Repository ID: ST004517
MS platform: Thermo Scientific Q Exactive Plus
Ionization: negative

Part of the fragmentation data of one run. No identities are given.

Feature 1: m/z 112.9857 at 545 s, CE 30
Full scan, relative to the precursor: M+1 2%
strong (>30%): 57.253 94.062 104.607 105.691

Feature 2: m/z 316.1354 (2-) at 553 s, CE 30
strong (>30%): 316.136
weak (<5%): 50.479 59.920 62.314 65.765 68.465 96.960 97.439 100.639 120.082 124.045 133.616 301.113 322.122 391.132

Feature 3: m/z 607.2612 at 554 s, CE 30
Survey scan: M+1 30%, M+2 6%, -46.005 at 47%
strong (>30%): 61.988 79.957 120.082 124.077 182.852 334.983 351.674 466.235

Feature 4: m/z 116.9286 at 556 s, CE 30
strong (>30%): 68.055 68.059 97.440
medium (5-30%): 53.279 55.882 57.493 58.253 64.461 102.969

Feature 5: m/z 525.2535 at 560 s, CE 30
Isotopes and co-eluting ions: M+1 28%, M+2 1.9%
strong (>30%): 525.253
medium (5-30%): 58.364 96.960
weak (<5%): 51.154 51.735 56.592 58.156 60.736 73.108 115.707 122.757 394.583

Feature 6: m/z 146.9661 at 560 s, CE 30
strong (>30%): 61.988
medium (5-30%): 87.925 102.949 123.946
weak (<5%): 90.933

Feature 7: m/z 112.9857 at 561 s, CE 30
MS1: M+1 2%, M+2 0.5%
strong (>30%): 97.440

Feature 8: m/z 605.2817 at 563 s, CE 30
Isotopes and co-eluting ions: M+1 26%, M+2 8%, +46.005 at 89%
strong (>30%): 121.029 605.281
medium (5-30%): 59.014 61.988
weak (<5%): 105.055 122.033 255.152 526.339

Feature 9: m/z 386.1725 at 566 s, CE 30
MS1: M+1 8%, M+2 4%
strong (>30%): 195.066 386.172
medium (5-30%): 59.014 96.960 163.040 343.118
weak (<5%): 98.956 135.045 136.053 148.017 149.024 150.032 153.056 193.050 194.054 311.094

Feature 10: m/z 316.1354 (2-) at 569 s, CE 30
strong (>30%): 316.135
weak (<5%): 68.466 79.035 79.957 89.696 96.960 97.437 97.443 106.644 162.333 279.677 286.867 300.605 301.112 314.064 367.007 383.127 535.308

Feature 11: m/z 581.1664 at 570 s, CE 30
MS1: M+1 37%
strong (>30%): 195.066 313.108 581.166
medium (5-30%): 59.014 68.071 68.075 135.045 147.045 162.032 163.040 164.048 194.059 298.085 299.128 300.103 314.113 461.162 493.190

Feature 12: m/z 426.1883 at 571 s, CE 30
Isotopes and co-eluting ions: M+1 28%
strong (>30%): 61.988 164.071 244.062 345.183 363.192
medium (5-30%): 68.064 109.017 197.130 200.073 210.137 259.181 301.193
weak (<5%): 62.891 104.049 261.224 346.184

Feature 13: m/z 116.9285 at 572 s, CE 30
strong (>30%): 55.759 67.572 75.701 85.390 99.530

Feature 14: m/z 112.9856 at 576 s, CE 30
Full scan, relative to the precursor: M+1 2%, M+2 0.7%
strong (>30%): 55.778 56.945 59.143 59.764

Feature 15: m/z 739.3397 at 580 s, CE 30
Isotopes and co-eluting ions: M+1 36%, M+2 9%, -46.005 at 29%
strong (>30%): 119.932 121.031 157.883 684.261

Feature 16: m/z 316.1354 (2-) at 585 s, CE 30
strong (>30%): 316.136
weak (<5%): 68.467 79.957 84.485 96.960 97.440 123.046 136.003 207.282 212.729 226.322 282.114 301.112 536.274

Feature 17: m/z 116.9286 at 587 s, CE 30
strong (>30%): 67.797 97.440
medium (5-30%): 67.529 73.269 84.384

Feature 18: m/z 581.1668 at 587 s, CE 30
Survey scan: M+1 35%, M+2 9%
strong (>30%): 357.098 581.166
medium (5-30%): 135.045 195.066 281.082 282.089 297.078 298.084 341.100 357.134 358.103 477.153 537.179
weak (<5%): 59.014 298.117 419.150 433.166 519.166

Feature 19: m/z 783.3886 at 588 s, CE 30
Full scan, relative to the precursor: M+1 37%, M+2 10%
strong (>30%): 62.920 88.102 348.825 373.254 459.721

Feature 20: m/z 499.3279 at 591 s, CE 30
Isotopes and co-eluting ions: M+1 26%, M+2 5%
strong (>30%): 120.082 124.077 289.157 499.327
medium (5-30%): 61.988 95.064 116.051 249.139 379.447 445.227

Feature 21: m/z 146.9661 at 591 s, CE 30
strong (>30%): 61.988
medium (5-30%): 87.925 102.949

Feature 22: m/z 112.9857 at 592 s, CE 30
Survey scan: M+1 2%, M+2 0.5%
strong (>30%): 65.864 85.282

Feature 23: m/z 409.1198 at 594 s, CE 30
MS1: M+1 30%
strong (>30%): 365.130 409.121
medium (5-30%): 366.133

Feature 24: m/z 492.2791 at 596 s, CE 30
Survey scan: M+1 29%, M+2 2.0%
strong (>30%): 492.279
medium (5-30%): 96.960
weak (<5%): 68.023 68.027 118.023 130.896 425.342

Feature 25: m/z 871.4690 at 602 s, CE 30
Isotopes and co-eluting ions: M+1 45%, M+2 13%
strong (>30%): 68.027 68.031 772.795
medium (5-30%): 60.914 443.074 479.932 501.016 650.863

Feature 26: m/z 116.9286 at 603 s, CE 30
strong (>30%): 82.255 95.760 97.441 104.250

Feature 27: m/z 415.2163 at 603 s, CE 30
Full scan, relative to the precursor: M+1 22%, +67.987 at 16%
strong (>30%): 415.217
medium (5-30%): 96.960
weak (<5%): 83.063 100.106

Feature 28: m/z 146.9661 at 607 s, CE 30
strong (>30%): 61.988
medium (5-30%): 87.925 102.949

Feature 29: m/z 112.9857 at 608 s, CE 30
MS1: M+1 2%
strong (>30%): 50.090 50.602 51.119 56.484 61.061 61.072 71.872 94.709 99.448 106.671 108.497

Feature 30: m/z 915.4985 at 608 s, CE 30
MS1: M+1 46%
strong (>30%): 124.024 131.938 163.201 165.019 709.130 749.471

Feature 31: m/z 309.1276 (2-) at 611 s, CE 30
strong (>30%): 309.127
medium (5-30%): 96.960
weak (<5%): 61.950 61.988 63.150 64.415 144.170 160.245 186.765 294.104 325.156 521.293 522.298

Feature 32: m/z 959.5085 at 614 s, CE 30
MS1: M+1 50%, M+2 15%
strong (>30%): 88.056 223.075 231.802 325.901 338.991 355.012 488.212 699.310

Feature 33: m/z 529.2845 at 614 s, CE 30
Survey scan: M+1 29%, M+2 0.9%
strong (>30%): 96.960 529.284
weak (<5%): 61.988 176.987 193.061 227.035 290.951 421.718 483.331 524.110

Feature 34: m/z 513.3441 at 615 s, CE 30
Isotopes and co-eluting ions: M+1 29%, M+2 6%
strong (>30%): 67.885 67.889 96.960 467.335 513.350
medium (5-30%): 89.042 468.341

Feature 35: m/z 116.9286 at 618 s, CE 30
strong (>30%): 97.441 100.670 104.977

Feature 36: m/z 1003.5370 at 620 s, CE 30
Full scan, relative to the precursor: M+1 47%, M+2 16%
strong (>30%): 210.881 223.103 358.327 457.656

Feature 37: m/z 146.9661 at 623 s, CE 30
strong (>30%): 61.988
medium (5-30%): 67.939 87.925 102.949

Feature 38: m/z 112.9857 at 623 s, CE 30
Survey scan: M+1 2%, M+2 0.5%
strong (>30%): 50.133 50.923 52.280 54.381 56.612

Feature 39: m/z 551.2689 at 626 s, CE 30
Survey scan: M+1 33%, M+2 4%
strong (>30%): 551.268
medium (5-30%): 96.960
weak (<5%): 58.992 91.129 122.009 138.933 233.850 339.221 392.152 404.822

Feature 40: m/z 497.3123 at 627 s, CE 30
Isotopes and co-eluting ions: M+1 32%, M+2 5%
strong (>30%): 497.317
medium (5-30%): 54.071 164.844 333.095 335.360 451.306

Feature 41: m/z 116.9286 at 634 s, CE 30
strong (>30%): 76.520 97.440

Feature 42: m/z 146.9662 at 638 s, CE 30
strong (>30%): 61.988
medium (5-30%): 102.949
weak (<5%): 87.925 123.946

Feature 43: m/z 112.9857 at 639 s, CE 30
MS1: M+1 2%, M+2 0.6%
strong (>30%): 68.751 99.018 105.711

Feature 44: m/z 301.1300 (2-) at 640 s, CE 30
strong (>30%): 301.130
medium (5-30%): 96.960 124.077
weak (<5%): 59.014 67.770 67.772 67.775 67.778 67.786 68.544 68.548 97.437 97.443 134.098 257.167 286.108 505.300 506.297

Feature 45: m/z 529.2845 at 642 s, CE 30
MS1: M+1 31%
strong (>30%): 529.284
medium (5-30%): 96.960
weak (<5%): 61.988 108.951 150.035 493.706

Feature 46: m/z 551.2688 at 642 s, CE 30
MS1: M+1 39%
strong (>30%): 551.267
medium (5-30%): 96.960
weak (<5%): 122.869 124.056 134.938 137.848 176.064 235.091 243.117 502.947

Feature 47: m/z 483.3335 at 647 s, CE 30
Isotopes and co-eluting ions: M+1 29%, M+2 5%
strong (>30%): 483.335
medium (5-30%): 61.988 81.971 96.960 155.944 180.064 265.174

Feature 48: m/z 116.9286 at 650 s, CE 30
strong (>30%): 50.067 53.075 58.941 60.075 64.054 65.891 77.109 83.026 86.024 92.111 98.979 104.898 106.999

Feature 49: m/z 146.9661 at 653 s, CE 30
strong (>30%): 61.988
medium (5-30%): 87.925 102.949
weak (<5%): 123.946

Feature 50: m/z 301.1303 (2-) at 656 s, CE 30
strong (>30%): 301.130
medium (5-30%): 67.774 96.960
weak (<5%): 66.878 75.284 97.440 115.892 124.077 190.307 229.135 259.383 286.105 314.613 338.194 343.787 505.304 505.369 506.303

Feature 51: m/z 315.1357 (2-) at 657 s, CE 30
strong (>30%): 315.135
medium (5-30%): 215.120 253.135 271.145 287.140
weak (<5%): 59.014 68.474 68.478 81.499 97.441 115.467 120.082 124.077 241.133 243.114 243.151 269.130 463.608

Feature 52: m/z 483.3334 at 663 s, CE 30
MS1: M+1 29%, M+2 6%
strong (>30%): 67.945
medium (5-30%): 160.179 235.117 255.231

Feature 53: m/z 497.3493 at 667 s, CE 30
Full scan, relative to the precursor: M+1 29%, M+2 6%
strong (>30%): 363.257 497.355
medium (5-30%): 81.040 85.025 96.960 165.059

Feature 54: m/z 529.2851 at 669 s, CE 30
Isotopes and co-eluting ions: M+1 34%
strong (>30%): 529.284
medium (5-30%): 96.960 483.332
weak (<5%): 61.988 73.029 107.969 161.165 164.840 330.814 431.742 449.325 455.245 484.338

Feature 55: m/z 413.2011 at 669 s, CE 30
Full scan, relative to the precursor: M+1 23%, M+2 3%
strong (>30%): 96.960 413.201
weak (<5%): 116.051 255.150

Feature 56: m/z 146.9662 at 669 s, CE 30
strong (>30%): 61.988
medium (5-30%): 87.926 102.949

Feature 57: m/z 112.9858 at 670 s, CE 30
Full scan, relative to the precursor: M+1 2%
strong (>30%): 59.935 62.690 63.068 71.487

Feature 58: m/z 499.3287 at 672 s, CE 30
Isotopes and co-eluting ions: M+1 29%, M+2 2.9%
strong (>30%): 67.918 499.333
medium (5-30%): 67.913 96.960 225.284

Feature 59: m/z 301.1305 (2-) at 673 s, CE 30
strong (>30%): 301.130
medium (5-30%): 96.960
weak (<5%): 59.014 61.352 68.548 79.690 90.265 95.016 97.439 105.780 111.780 115.108 183.794 199.092 229.135 286.107 505.302 506.305

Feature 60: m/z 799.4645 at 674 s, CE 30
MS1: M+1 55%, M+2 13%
strong (>30%): 799.463
medium (5-30%): 342.220 507.300 772.820
weak (<5%): 138.057 303.288 316.202 378.748 463.313

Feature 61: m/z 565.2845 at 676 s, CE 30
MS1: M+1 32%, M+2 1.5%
strong (>30%): 565.285
weak (<5%): 62.923 221.051 266.134 298.872 382.933

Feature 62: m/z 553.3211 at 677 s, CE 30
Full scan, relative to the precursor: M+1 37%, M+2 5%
strong (>30%): 553.323
weak (<5%): 61.988 96.960 133.995 449.749 462.449 469.229

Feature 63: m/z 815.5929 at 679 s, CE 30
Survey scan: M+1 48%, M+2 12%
strong (>30%): 407.280
medium (5-30%): 408.283
weak (<5%): 67.977

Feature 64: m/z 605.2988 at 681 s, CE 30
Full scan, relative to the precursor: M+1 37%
strong (>30%): 259.145 303.135
medium (5-30%): 136.077 216.139 231.114 243.114 271.145 605.298
weak (<5%): 69.043 120.082 124.077 148.078 304.139

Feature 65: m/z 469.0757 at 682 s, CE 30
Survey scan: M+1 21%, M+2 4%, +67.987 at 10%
strong (>30%): 96.960 121.029 313.072 401.088
medium (5-30%): 67.990 181.066 225.055 357.062 379.044 402.089
weak (<5%): 61.988 122.033 423.276

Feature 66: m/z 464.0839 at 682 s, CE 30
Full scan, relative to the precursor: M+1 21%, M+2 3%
strong (>30%): 61.988
medium (5-30%): 67.945 73.030 96.960 401.089 420.199
weak (<5%): 81.992 110.115 128.074

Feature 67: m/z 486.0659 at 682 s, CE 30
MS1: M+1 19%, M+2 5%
strong (>30%): 61.988 96.960 121.029 486.067
medium (5-30%): 79.957 313.072 401.089
weak (<5%): 53.916 181.067 181.209 210.936 225.056 259.991

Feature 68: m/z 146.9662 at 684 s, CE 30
strong (>30%): 61.988
medium (5-30%): 67.923 87.926 102.949
weak (<5%): 123.946

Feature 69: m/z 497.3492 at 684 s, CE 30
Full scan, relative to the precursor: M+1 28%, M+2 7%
strong (>30%): 67.906 497.352
medium (5-30%): 96.960 255.843 268.780 479.928

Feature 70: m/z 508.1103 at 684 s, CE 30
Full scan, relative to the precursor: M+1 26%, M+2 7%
strong (>30%): 61.988
medium (5-30%): 67.954 96.960
weak (<5%): 84.009 87.009 140.012 379.043

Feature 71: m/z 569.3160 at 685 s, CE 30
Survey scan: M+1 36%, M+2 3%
strong (>30%): 569.317
medium (5-30%): 96.960
weak (<5%): 61.989 193.090 229.239 257.841 293.894 297.752 455.282

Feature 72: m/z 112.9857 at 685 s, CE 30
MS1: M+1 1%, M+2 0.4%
strong (>30%): 59.868 59.933 71.337 73.108

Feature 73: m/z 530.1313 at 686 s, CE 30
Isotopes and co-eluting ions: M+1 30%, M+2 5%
strong (>30%): 67.948 67.952 84.009 96.960
medium (5-30%): 61.988 204.095 214.781 267.219 328.237 396.851

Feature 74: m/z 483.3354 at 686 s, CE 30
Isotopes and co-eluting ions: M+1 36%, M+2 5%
strong (>30%): 67.979 483.339
medium (5-30%): 61.988 180.835 239.758
weak (<5%): 180.814
